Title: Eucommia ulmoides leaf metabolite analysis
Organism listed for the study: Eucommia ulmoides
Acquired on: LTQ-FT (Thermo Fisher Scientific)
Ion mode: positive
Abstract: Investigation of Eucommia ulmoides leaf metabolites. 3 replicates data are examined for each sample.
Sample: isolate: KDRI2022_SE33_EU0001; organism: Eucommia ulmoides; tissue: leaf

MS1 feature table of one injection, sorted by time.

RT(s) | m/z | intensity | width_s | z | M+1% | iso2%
2301 | 797.431 | 2.6e4 | 12 | 1 | 50 | -
2301 | 792.475 | 2.3e4 | 10 | 1 | 52 | -
2301 | 583.312 | 2.1e4 | 12 | - | - | -
2301 | 745.326 | 2.0e4 | 10 | 1 | 41 | -
2301 | 745.349 | 1.6e4 | 12 | 1 | 57 | -
2301 | 636.360 | 1.6e4 | 15 | - | - | -
2301 | 740.371 | 1.4e4 | 14 | - | - | -
2303 | 715.352 | 2.5e4 | 10 | - | - | -
2303 | 459.129 | 2.3e4 | 8 | - | - | -
2305 | 380.032 | 5.1e4 | 28 | 1 | 18 | -
2305 | 401.178 | 2.9e4 | 10 | - | - | -
2305 | 1064.522 | 2.8e4 | 20 | 1 | 57 | -
2305 | 710.397 | 2.1e4 | 8 | 1 | 25 | -
2305 | 469.354 | 1.9e4 | 21 | - | - | -
2305 | 610.275 | 1.5e4 | 81 | - | - | -
2305 | 692.386 | 1.4e4 | 24 | - | - | -
2305 | 829.457 | 1.4e4 | 10 | - | - | -
2307 | 697.341 | 1.8e4 | 41 | 1 | 44 | -
2312 | 850.444 | 2.9e4 | 12 | - | - | -
2314 | 815.407 | 1.7e4 | 12 | - | - | -
2316 | 695.326 | 4.1e4 | 25 | 1 | 45 | -
2316 | 855.399 | 2.8e4 | 16 | - | - | -
2316 | 690.370 | 2.3e4 | 27 | - | - | -
2316 | 854.422 | 2.1e4 | 14 | 1 | 46 | -
2316 | 540.947 | 1.9e4 | 56 | - | - | -
2319 | 1123.647 | 2.4e4 | 243 | - | - | -
2319 | 1046.512 | 2.2e4 | 22 | 1 | 53 | -
2319 | 639.338 | 1.9e4 | 18 | 1 | 28 | -
2319 | 859.378 | 1.5e4 | 11 | 1 | 60 | -
2321 | 854.440 | 7.6e4 | 16 | 1 | 45 | 11
2321 | 859.395 | 6.0e4 | 16 | 1 | 42 | -
2321 | 819.403 | 2.1e4 | 18 | 1 | 55 | 54
2321 | 801.392 | 2.0e4 | 20 | - | - | -
2321 | 854.390 | 1.5e4 | 18 | - | - | -
2321 | 859.346 | 1.5e4 | 16 | 1 | 37 | -
2323 | 761.358 | 4.4e4 | 13 | 1 | 23 | -
2323 | 1080.518 | 1.9e4 | 20 | - | - | -
2323 | 727.352 | 1.4e4 | 31 | - | - | -
2325 | 756.402 | 5.3e4 | 11 | 1 | 36 | -
2325 | 1062.507 | 4.6e4 | 24 | 1 | 62 | -
2325 | 657.348 | 1.5e4 | 43 | 1 | 62 | -
2327 | 671.328 | 6.2e4 | 11 | 1 | 23 | 17
2327 | 724.341 | 3.5e4 | 11 | 1 | 33 | 17
2327 | 729.296 | 3.1e4 | 11 | 1 | 36 | -
2327 | 729.318 | 2.5e4 | 11 | 1 | 48 | -
2327 | 469.354 | 2.1e4 | 20 | - | - | -
2327 | 653.317 | 1.5e4 | 9 | - | - | -
2327 | 679.331 | 1.3e4 | 42 | - | - | -
2329 | 808.470 | 3.8e4 | 15 | 1 | 55 | -
2329 | 813.426 | 3.6e4 | 15 | 1 | 42 | -
2329 | 713.336 | 2.5e4 | 15 | 1 | 29 | -
2329 | 691.354 | 1.5e4 | 11 | 1 | 21 | -
2329 | 694.365 | 1.5e4 | 9 | - | - | -
2329 | 637.322 | 1.4e4 | 18 | 1 | 44 | -
2329 | 1044.496 | 1.3e4 | 26 | - | - | -
2332 | 380.032 | 5.0e4 | 47 | - | - | -
2332 | 674.375 | 1.6e4 | 40 | - | - | -
2332 | 897.520 | 1.6e4 | 16 | 1 | 52 | -
2332 | 892.564 | 1.4e4 | 11 | - | - | -
2334 | 560.234 | 2.6e4 | 9 | - | - | -
2338 | 308.002 | 3.8e4 | 16 | 1 | 19 | -
2338 | 652.355 | 2.0e4 | 11 | - | - | -
2338 | 610.275 | 2.0e4 | 31 | - | - | -
2338 | 657.309 | 1.6e4 | 13 | 1 | 24 | -
2338 | 539.604 | 1.5e4 | 78 | - | - | -
2338 | 359.737 | 1.4e4 | 33 | - | - | -
2338 | 269.802 | 1.3e4 | 33 | - | - | -
2341 | 810.902 | 3.4e4 | 301 | 2 | 55 | -
2341 | 866.439 | 2.5e4 | 13 | 1 | 43 | -
2341 | 871.395 | 1.9e4 | 13 | 1 | 47 | -
2341 | 694.402 | 1.5e4 | 20 | - | - | -
2341 | 307.994 | 1.4e4 | 37 | - | - | -
2343 | 377.042 | 3.3e4 | 33 | - | - | -
2343 | 469.354 | 2.0e4 | 27 | - | - | -
2343 | 610.275 | 2.0e4 | 26 | - | - | -
2343 | 311.995 | 1.7e4 | 57 | - | - | -
2343 | 699.357 | 1.6e4 | 25 | 1 | 40 | -
2345 | 756.403 | 1.8e4 | 18 | - | - | -
2345 | 271.188 | 1.3e4 | 24 | - | - | -
2347 | 761.358 | 2.7e4 | 20 | - | - | -
2349 | 585.288 | 3.2e4 | 11 | 1 | 21 | -
2352 | 565.190 | 5.4e4 | 9 | - | - | -
2352 | 543.208 | 3.6e4 | 9 | - | - | -
2352 | 580.333 | 2.3e4 | 11 | - | - | -
2352 | 712.324 | 1.4e4 | 27 | - | - | -
2358 | 465.233 | 3.7e4 | 6 | 1 | 28 | -
2358 | 913.515 | 1.7e4 | 21 | 1 | 63 | -
2358 | 482.254 | 1.6e4 | 8 | - | - | -
2358 | 482.244 | 1.5e4 | 11 | - | - | -
2358 | 487.209 | 1.5e4 | 11 | - | - | -
2360 | 829.421 | 2.4e4 | 17 | - | - | -
2360 | 824.466 | 2.2e4 | 19 | 1 | 43 | -
2360 | 908.559 | 1.8e4 | 17 | 1 | 44 | -
2363 | 236.184 | 1.9e4 | 43 | - | - | -
2363 | 447.251 | 1.8e4 | 39 | 1 | 44 | -
2363 | 311.995 | 1.4e4 | 37 | - | - | -
2365 | 706.365 | 3.1e4 | 12 | 1 | 34 | -
2365 | 711.320 | 3.0e4 | 25 | - | - | -
2365 | 469.354 | 2.4e4 | 28 | - | - | -
2365 | 379.039 | 2.2e4 | 31 | 1 | 15 | 50
2365 | 671.328 | 1.4e4 | 10 | - | - | -
2366 | 704.386 | 3.5e4 | 11 | 1 | 38 | -
2366 | 540.947 | 1.5e4 | 24 | - | - | -
2366 | 662.364 | 1.4e4 | 13 | 1 | 28 | -
2368 | 709.341 | 4.6e4 | 14 | 1 | 36 | -
2368 | 609.328 | 2.8e4 | 13 | 1 | 35 | -
2368 | 667.319 | 2.6e4 | 11 | 1 | 46 | -
2368 | 667.301 | 2.2e4 | 13 | 1 | 42 | -
2368 | 662.345 | 1.5e4 | 11 | 1 | 21 | -
2370 | 627.338 | 4.4e4 | 13 | 1 | 30 | -
2372 | 380.032 | 4.5e4 | 17 | 1 | 24 | -
2372 | 540.613 | 1.9e4 | 102 | - | - | -
2372 | 741.369 | 1.4e4 | 10 | 1 | 44 | -
2374 | 487.215 | 7.4e4 | 10 | - | - | -
2374 | 482.260 | 7.1e4 | 8 | 1 | 24 | -
2374 | 699.357 | 4.7e4 | 16 | 1 | 33 | -
2374 | 465.233 | 4.2e4 | 8 | - | - | -
2374 | 694.402 | 2.5e4 | 18 | - | - | -
2376 | 309.999 | 3.8e4 | 10 | - | - | -
2376 | 1194.585 | 2.5e4 | 12 | 1 | 74 | 20
2385 | 377.042 | 3.3e4 | 30 | - | - | -
2385 | 898.554 | 1.4e4 | 13 | 1 | 57 | -
2387 | 811.404 | 1.7e4 | 29 | - | - | -
2387 | 540.947 | 1.3e4 | 13 | 3 | 77 | -
2395 | 1210.580 | 6.5e4 | 10 | 1 | 53 | 22
2395 | 309.999 | 5.2e4 | 14 | - | - | -
2395 | 380.032 | 5.1e4 | 23 | 1 | 21 | -
2395 | 810.400 | 3.5e4 | 294 | - | - | -
2395 | 810.373 | 3.0e4 | 385 | 2 | 95 | -
2395 | 540.613 | 2.5e4 | 18 | 1 | 23 | -
2395 | 809.430 | 2.2e4 | 14 | - | - | -
2395 | 804.475 | 1.9e4 | 16 | 1 | 43 | -
2395 | 1102.700 | 1.5e4 | 175 | - | - | -
2395 | 380.022 | 1.5e4 | 82 | - | - | -
2399 | 720.381 | 4.6e4 | 10 | 1 | 27 | -
2399 | 725.337 | 4.2e4 | 11 | 1 | 34 | -
2399 | 957.469 | 3.9e4 | 16 | 1 | 55 | -
2399 | 952.513 | 3.6e4 | 20 | 1 | 42 | -
2399 | 469.354 | 2.9e4 | 47 | - | - | -
2399 | 767.420 | 1.6e4 | 11 | 1 | 41 | -
2399 | 610.275 | 1.6e4 | 124 | - | - | -
2399 | 307.998 | 1.5e4 | 195 | - | - | -
2401 | 1192.570 | 5.6e4 | 13 | 1 | 57 | 42
2401 | 683.326 | 5.3e4 | 12 | 1 | 32 | -
2401 | 678.371 | 3.9e4 | 10 | 1 | 26 | -
2401 | 379.039 | 2.3e4 | 45 | - | - | -
2403 | 520.340 | 1.3e4 | 24 | 1 | 38 | -
2406 | 867.400 | 1.8e4 | 9 | 1 | 36 | -
2406 | 862.445 | 1.6e4 | 13 | 1 | 57 | -
2410 | 681.335 | 2.4e4 | 24 | 1 | 27 | -
2412 | 676.360 | 1.8e4 | 19 | 1 | 36 | -
2414 | 380.032 | 4.7e4 | 31 | - | - | -
2414 | 1210.580 | 3.7e4 | 11 | 1 | 64 | 20
2414 | 681.316 | 3.2e4 | 22 | 1 | 32 | -
2414 | 553.299 | 3.0e4 | 9 | 1 | 28 | -
2414 | 641.354 | 2.2e4 | 20 | 1 | 40 | -
2415 | 513.306 | 3.2e4 | 8 | - | - | -
2421 | 713.373 | 7.8e4 | 21 | 1 | 25 | 9
2421 | 968.508 | 5.7e4 | 10 | 1 | 48 | -
2421 | 973.464 | 3.8e4 | 16 | 1 | 49 | -
2421 | 708.418 | 3.3e4 | 21 | 1 | 46 | -
2421 | 377.042 | 3.1e4 | 24 | - | - | -
2421 | 1052.603 | 2.7e4 | 20 | 1 | 62 | 19
2421 | 1254.597 | 2.4e4 | 6 | 1 | 48 | -
2421 | 1057.557 | 2.4e4 | 20 | 1 | 50 | -
2421 | 795.416 | 1.6e4 | 10 | - | - | -
2427 | 311.995 | 1.8e4 | 53 | - | - | -
2429 | 827.388 | 1.9e4 | 24 | 1 | 65 | -
2429 | 540.947 | 1.9e4 | 55 | - | - | -
2431 | 769.402 | 5.9e4 | 18 | 1 | 49 | -
2431 | 827.359 | 2.0e4 | 22 | 1 | 55 | -
2431 | 845.415 | 1.9e4 | 18 | 1 | 56 | -
2431 | 607.348 | 1.7e4 | 11 | - | - | -
2431 | 787.412 | 1.5e4 | 16 | - | - | -
2431 | 665.315 | 1.4e4 | 27 | - | - | -
2433 | 822.433 | 2.8e4 | 16 | 1 | 44 | 21
2433 | 457.368 | 2.6e4 | 52 | - | - | -
2433 | 822.405 | 2.5e4 | 16 | 1 | 51 | -
2433 | 840.460 | 2.4e4 | 20 | 1 | 56 | -
2433 | 439.357 | 1.4e4 | 11 | - | - | -
2436 | 693.335 | 1.7e4 | 14 | - | - | -
2436 | 688.379 | 1.7e4 | 14 | - | - | -
2440 | 693.313 | 2.1e4 | 19 | 1 | 40 | -
2441 | 564.338 | 7.5e4 | 10 | 1 | 26 | -
2441 | 653.354 | 7.4e4 | 16 | 1 | 35 | 9
2441 | 569.294 | 4.9e4 | 10 | - | - | -
2441 | 729.368 | 4.5e4 | 25 | 1 | 30 | -
2441 | 377.042 | 3.2e4 | 25 | - | - | -
2441 | 724.413 | 3.2e4 | 23 | 1 | 48 | -
2441 | 710.397 | 2.3e4 | 16 | - | - | -
2441 | 715.352 | 1.9e4 | 18 | 1 | 33 | -
2441 | 635.343 | 1.4e4 | 12 | - | - | -
2441 | 491.301 | 1.3e4 | 16 | - | - | -
2441 | 939.458 | 1.3e4 | 17 | 1 | 64 | -
2441 | 934.502 | 1.3e4 | 19 | - | - | -
2443 | 657.349 | 6.7e4 | 22 | 1 | 39 | 8
2443 | 308.001 | 5.5e4 | 69 | 1 | 13 | -
2443 | 379.039 | 2.2e4 | 67 | - | - | -
2443 | 811.921 | 2.1e4 | 24 | - | - | -
2443 | 661.320 | 1.9e4 | 8 | - | - | -
2443 | 688.357 | 1.9e4 | 25 | 1 | 24 | -
2443 | 611.288 | 1.8e4 | 222 | - | - | -
2443 | 656.365 | 1.5e4 | 8 | 1 | 46 | -
2446 | 725.373 | 4.8e4 | 16 | 1 | 36 | -
2446 | 671.328 | 1.9e4 | 12 | 1 | 35 | -
2448 | 697.329 | 3.0e4 | 26 | - | - | -
2448 | 720.417 | 2.7e4 | 16 | 1 | 28 | -
2448 | 698.332 | 2.2e4 | 18 | - | - | -
2448 | 1101.697 | 2.1e4 | 494 | - | - | -
2448 | 1068.597 | 1.7e4 | 16 | 1 | 63 | -
2450 | 692.354 | 4.4e4 | 22 | - | - | -
2450 | 697.309 | 4.0e4 | 20 | 1 | 43 | 8
2450 | 692.374 | 2.9e4 | 24 | 1 | 37 | -
2450 | 551.283 | 2.5e4 | 10 | 1 | 27 | -
2450 | 529.301 | 2.1e4 | 16 | 1 | 34 | -
2450 | 806.455 | 1.4e4 | 15 | 1 | 27 | -
2450 | 639.311 | 1.3e4 | 18 | 1 | 27 | -
2452 | 799.413 | 1.9e4 | 14 | 1 | 44 | -
2452 | 925.478 | 1.8e4 | 18 | 1 | 49 | -
2452 | 779.420 | 1.8e4 | 12 | - | - | -
2454 | 834.450 | 3.3e4 | 18 | 1 | 55 | -
2454 | 839.405 | 3.2e4 | 18 | 1 | 42 | -
2454 | 377.043 | 3.1e4 | 12 | - | - | -
2454 | 920.523 | 1.8e4 | 18 | 1 | 53 | -
2460 | 950.498 | 2.0e4 | 15 | - | - | -
2462 | 955.453 | 1.7e4 | 15 | - | - | -
2463 | 507.295 | 2.3e4 | 12 | - | - | -
2463 | 793.421 | 2.3e4 | 18 | 1 | 59 | -
2463 | 788.466 | 1.7e4 | 15 | 1 | 64 | -
2465 | 793.436 | 7.4e4 | 18 | 1 | 57 | 10
2465 | 788.480 | 4.9e4 | 18 | 1 | 64 | 13
2465 | 704.374 | 1.7e4 | 12 | - | - | -
2465 | 793.393 | 1.5e4 | 18 | 1 | 57 | -
2467 | 709.329 | 3.1e4 | 12 | 1 | 29 | -
2467 | 1296.607 | 3.1e4 | 10 | - | - | -
2467 | 709.308 | 2.5e4 | 14 | 1 | 34 | -
2467 | 704.353 | 1.6e4 | 12 | 1 | 39 | -
2467 | 651.338 | 1.4e4 | 12 | - | - | -
2469 | 669.348 | 2.6e4 | 14 | 1 | 47 | -
2471 | 811.411 | 7.3e4 | 13 | 1 | 35 | -
2471 | 846.432 | 2.4e4 | 11 | 1 | 48 | -
2471 | 851.387 | 1.8e4 | 11 | - | - | -
2473 | 309.998 | 4.8e4 | 27 | - | - | -
2473 | 625.320 | 2.9e4 | 23 | 1 | 29 | -
2473 | 457.368 | 1.7e4 | 17 | - | - | -
2473 | 851.357 | 1.7e4 | 8 | 1 | 47 | -
2473 | 680.334 | 1.6e4 | 35 | - | - | -
2473 | 811.395 | 1.5e4 | 13 | - | - | -
2473 | 846.401 | 1.4e4 | 8 | - | - | -
2475 | 936.518 | 7.1e4 | 17 | 1 | 62 | 20
2475 | 941.473 | 6.0e4 | 19 | 1 | 38 | 10
2475 | 380.032 | 4.2e4 | 19 | - | - | -
2475 | 377.042 | 3.2e4 | 13 | - | - | -
2475 | 721.342 | 1.4e4 | 11 | - | - | -
2485 | 1032.533 | 7.7e4 | 11 | 1 | 48 | -
2485 | 679.331 | 4.3e4 | 35 | - | - | -
2485 | 674.376 | 3.7e4 | 37 | - | - | -
2485 | 964.513 | 2.8e4 | 9 | 1 | 34 | -
2485 | 469.354 | 2.5e4 | 15 | - | - | -
2485 | 883.471 | 2.1e4 | 21 | - | - | -
2485 | 969.469 | 1.8e4 | 13 | - | - | -
2485 | 1048.454 | 1.5e4 | 11 | - | - | -
2485 | 923.463 | 1.3e4 | 23 | - | - | -
2486 | 311.995 | 1.8e4 | 49 | - | - | -
2486 | 1020.613 | 1.4e4 | 19 | 1 | 45 | -
2489 | 952.513 | 6.8e4 | 18 | - | - | -
2489 | 957.469 | 6.6e4 | 16 | 1 | 43 | 13
2489 | 1296.607 | 3.1e4 | 10 | 1 | 57 | 25
2489 | 379.039 | 1.5e4 | 8 | - | - | -
2489 | 952.451 | 1.3e4 | 16 | 1 | 49 | -
2493 | 741.368 | 1.5e4 | 10 | 1 | 48 | -
2493 | 957.446 | 1.4e4 | 14 | 1 | 42 | -
2493 | 809.415 | 1.3e4 | 10 | - | - | -
2495 | 774.465 | 6.8e4 | 14 | 1 | 45 | -
2495 | 593.276 | 3.1e4 | 90 | 1 | 42 | -
2495 | 953.516 | 2.6e4 | 18 | 1 | 32 | -
2495 | 779.405 | 2.0e4 | 12 | 1 | 28 | -
2495 | 1119.727 | 1.8e4 | 158 | 1 | 46 | -
2495 | 774.449 | 1.6e4 | 12 | 1 | 33 | -
2496 | 809.431 | 4.5e4 | 20 | 1 | 50 | -
2496 | 804.476 | 3.5e4 | 20 | 1 | 53 | -
2496 | 597.327 | 2.2e4 | 20 | 1 | 41 | -
2496 | 1030.488 | 1.8e4 | 31 | 1 | 51 | -
2496 | 1030.447 | 1.6e4 | 14 | - | - | -
2496 | 806.456 | 1.5e4 | 12 | - | - | -
2499 | 380.032 | 4.9e4 | 24 | - | - | -
2499 | 309.998 | 4.8e4 | 80 | - | - | -
2499 | 1036.606 | 3.4e4 | 25 | 1 | 67 | -
2499 | 1055.549 | 3.1e4 | 10 | 1 | 56 | -
2499 | 637.320 | 2.8e4 | 16 | 1 | 35 | -
2499 | 691.331 | 2.3e4 | 10 | 1 | 27 | -
2499 | 469.354 | 1.9e4 | 25 | - | - | -
2499 | 379.039 | 1.8e4 | 12 | - | - | -
2499 | 610.275 | 1.6e4 | 25 | - | - | -
2502 | 1048.527 | 5.1e4 | 15 | - | - | -
2502 | 1041.562 | 3.4e4 | 23 | 1 | 52 | -
2505 | 939.458 | 1.8e4 | 23 | - | - | -
2507 | 811.447 | 2.1e4 | 15 | 1 | 65 | -
2509 | 1044.533 | 1.8e4 | 33 | 1 | 38 | -
2511 | 1172.601 | 1.6e4 | 15 | 1 | 56 | -
2515 | 380.032 | 3.6e4 | 11 | - | - | -
2517 | 1055.548 | 2.5e4 | 11 | 1 | 60 | 67
2517 | 377.042 | 2.3e4 | 13 | - | - | -
2517 | 1052.601 | 2.2e4 | 21 | 1 | 61 | 22
2517 | 934.502 | 1.3e4 | 38 | - | - | -
2520 | 790.418 | 5.1e4 | 11 | 1 | 50 | -
2520 | 790.445 | 4.9e4 | 13 | 1 | 38 | -
2520 | 795.400 | 4.6e4 | 13 | 1 | 36 | 10
2520 | 795.373 | 4.6e4 | 11 | 1 | 40 | -
2520 | 879.509 | 3.1e4 | 25 | 1 | 51 | 19
2520 | 583.312 | 2.6e4 | 11 | - | - | -
2520 | 874.554 | 2.6e4 | 20 | - | - | -
2520 | 755.423 | 2.3e4 | 13 | 1 | 47 | -
2520 | 737.412 | 2.2e4 | 16 | 1 | 31 | -
2520 | 395.229 | 1.6e4 | 11 | - | - | -
2520 | 397.696 | 1.4e4 | 11 | 2 | 27 | -
2520 | 397.707 | 1.3e4 | 7 | - | - | -
2524 | 937.479 | 3.3e4 | 25 | 1 | 49 | -
2524 | 932.523 | 2.9e4 | 25 | 1 | 44 | -
2526 | 694.369 | 6.7e4 | 9 | 1 | 36 | -
2526 | 659.364 | 5.1e4 | 9 | 1 | 28 | -
2526 | 699.324 | 4.9e4 | 9 | 1 | 28 | -
2526 | 694.389 | 4.9e4 | 9 | 1 | 29 | -
2526 | 699.345 | 3.1e4 | 12 | 1 | 29 | -
2526 | 677.343 | 2.0e4 | 9 | - | - | -
2526 | 497.311 | 1.8e4 | 9 | - | - | -
2526 | 347.192 | 1.7e4 | 9 | - | - | -
2526 | 347.201 | 1.6e4 | 9 | - | - | -
2528 | 827.442 | 4.5e4 | 19 | 1 | 63 | -
2528 | 380.032 | 3.5e4 | 16 | 1 | 20 | -
2528 | 1118.724 | 2.5e4 | 480 | - | - | -
2528 | 866.565 | 2.2e4 | 16 | 1 | 55 | 17
2528 | 1188.596 | 1.8e4 | 10 | 1 | 56 | -
2528 | 936.518 | 1.7e4 | 18 | - | - | -
2528 | 875.558 | 1.5e4 | 29 | - | - | -
2528 | 311.995 | 1.5e4 | 29 | - | - | -
2528 | 693.347 | 1.4e4 | 23 | 1 | 61 | -
2531 | 822.486 | 3.8e4 | 16 | 1 | 41 | -
2531 | 329.175 | 2.0e4 | 7 | - | - | -
2533 | 235.181 | 5.6e4 | 10 | - | - | -
2538 | 765.404 | 1.7e4 | 11 | 1 | 35 | -
2538 | 895.484 | 1.6e4 | 21 | - | - | -
2538 | 895.451 | 1.5e4 | 21 | 1 | 56 | -
2538 | 760.449 | 1.4e4 | 14 | 1 | 31 | -
2538 | 469.354 | 1.3e4 | 54 | - | - | -
2540 | 895.505 | 7.5e4 | 23 | 1 | 48 | 16
2540 | 806.412 | 4.4e4 | 12 | 1 | 53 | 10
2540 | 380.032 | 3.9e4 | 9 | - | - | -
2540 | 811.366 | 2.9e4 | 12 | 1 | 44 | -
2540 | 617.317 | 2.5e4 | 12 | 1 | 36 | -
2540 | 651.336 | 2.3e4 | 18 | 1 | 42 | -
2540 | 1170.585 | 2.3e4 | 18 | 1 | 64 | -
2540 | 890.497 | 2.2e4 | 21 | 1 | 46 | -
2540 | 873.523 | 1.8e4 | 14 | 1 | 57 | -
2540 | 404.206 | 1.6e4 | 7 | - | - | -
2540 | 599.307 | 1.5e4 | 9 | - | - | -
2543 | 806.439 | 4.2e4 | 14 | 1 | 39 | -
2543 | 409.162 | 4.1e4 | 9 | 1 | 26 | -
2543 | 811.394 | 3.0e4 | 14 | 1 | 40 | -
2543 | 646.380 | 1.5e4 | 18 | - | - | -
2543 | 403.216 | 1.3e4 | 12 | - | - | -
2545 | 948.518 | 6.3e4 | 16 | 1 | 44 | 16
2545 | 953.473 | 4.4e4 | 14 | 1 | 44 | 20
2545 | 309.999 | 4.1e4 | 11 | 1 | 14 | -
2545 | 890.529 | 2.3e4 | 21 | - | - | -
2545 | 948.496 | 1.8e4 | 12 | 1 | 53 | -
2545 | 379.039 | 1.6e4 | 35 | - | - | -
2545 | 776.444 | 1.5e4 | 11 | 1 | 38 | -
2545 | 948.459 | 1.3e4 | 14 | 1 | 49 | -
2547 | 838.481 | 1.6e4 | 20 | 1 | 45 | -
2552 | 665.353 | 5.8e4 | 10 | - | - | -
2552 | 705.313 | 2.3e4 | 10 | 1 | 33 | -
2552 | 705.334 | 1.6e4 | 15 | 1 | 44 | -
2552 | 700.359 | 1.4e4 | 13 | - | - | -
2562 | 895.469 | 1.5e4 | 13 | 1 | 51 | -
2565 | 906.544 | 6.4e4 | 18 | 1 | 48 | 15
2565 | 663.336 | 4.3e4 | 10 | 1 | 46 | -
2565 | 911.499 | 3.4e4 | 20 | 1 | 66 | 26
2565 | 380.032 | 3.3e4 | 27 | 1 | 17 | 12
2565 | 658.380 | 3.2e4 | 8 | 1 | 27 | -
2565 | 377.042 | 2.7e4 | 43 | - | - | -
2565 | 623.343 | 1.7e4 | 8 | 1 | 39 | -
2566 | 249.207 | 4.5e4 | 8 | 1 | 13 | -
2566 | 271.183 | 2.8e4 | 16 | 1 | 14 | -
2566 | 266.233 | 2.1e4 | 14 | - | - | -
2566 | 249.202 | 1.9e4 | 12 | - | - | -
2566 | 271.186 | 1.7e4 | 18 | 1 | 23 | -
2566 | 697.378 | 1.3e4 | 22 | 1 | 41 | -
2570 | 777.404 | 4.4e4 | 23 | 1 | 55 | 10
2570 | 772.449 | 4.4e4 | 14 | 1 | 46 | 14
2570 | 249.206 | 4.0e4 | 16 | 1 | 14 | -
2570 | 811.420 | 3.2e4 | 133 | - | - | -
2570 | 257.081 | 2.3e4 | 6 | - | - | -
2570 | 807.451 | 1.7e4 | 21 | - | - | -
2570 | 737.412 | 1.6e4 | 14 | 1 | 47 | -
2572 | 308.001 | 5.5e4 | 48 | - | - | -
2572 | 485.288 | 3.0e4 | 28 | - | - | -
2572 | 807.416 | 2.7e4 | 11 | 1 | 28 | -
2572 | 507.270 | 2.0e4 | 26 | - | - | -
2572 | 802.460 | 1.9e4 | 11 | 1 | 44 | -
